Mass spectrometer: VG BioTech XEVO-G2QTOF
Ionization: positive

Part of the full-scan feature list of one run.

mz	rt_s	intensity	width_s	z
82.028	80	4.0e2	5	-
523.162	80	7.9e1	3	-
100.040	81	1.8e2	4	-
262.092	81	8.1e2	4	-
244.082	81	4.6e2	4	-
245.081	81	5.2e1	3	-
84.044	91	1.2e2	16	-
177.055	163	7.2e2	3	-
188.070	168	1.1e3	4	1
146.059	168	5.4e2	4	-
118.066	168	2.6e2	3	-
147.065	168	1.2e2	5	-
143.074	168	5.5e1	5	-
163.037	188	1.1e3	3	1
450.119	254	8.2e1	2	-
171.078	277	1.7e2	4	-
281.156	289	4.0e1	6	-
606.271	292	2.8e2	6	-
486.251	323	1.4e2	3	-
169.087	324	1.4e3	5	-
123.082	328	3.8e2	2	-
169.087	332	1.6e3	5	-
1202.462	332	1.2e3	5	-
584.231	332	1.9e2	4	-
1122.466	332	1.9e2	3	-
1085.448	332	7.7e1	4	-
503.265	333	1.0e3	5	-
467.244	333	3.7e2	3	-
1204.454	333	1.9e2	5	1
299.164	333	9.9e1	5	-
431.219	333	8.7e1	3	-
123.078	342	1.9e2	2	-
1090.512	354	2.6e2	2	-
689.349	403	6.1e2	4	-
169.086	403	4.7e2	3	-
691.370	403	1.0e2	4	-
387.262	403	8.7e1	3	-
423.290	404	2.0e3	4	-
405.279	404	4.2e2	5	1
424.314	404	1.2e2	6	-
193.106	412	5.1e1	7	-
173.094	413	1.8e2	7	-
266.155	413	1.6e2	5	-
193.099	413	5.7e1	3	-
169.085	414	1.5e3	5	-
265.158	414	1.1e3	7	-
123.080	414	5.1e2	6	-
171.082	414	3.8e2	4	-
125.095	414	3.2e2	4	-
183.115	414	1.2e2	5	-
195.080	414	1.0e2	5	-
209.093	414	9.4e1	7	-
415.230	435	3.8e2	4	-
416.235	435	2.3e2	2	-
263.146	437	4.3e1	6	-
561.236	662	1.8e2	5	-
653.295	663	3.9e2	2	-
561.259	663	1.8e2	3	-
654.310	664	1.4e2	3	-
622.275	667	8.2e3	5	-
621.271	667	4.8e3	5	-
624.291	672	7.7e2	4	-
591.260	672	3.0e2	3	-
113.963	796	4.0e1	16	-
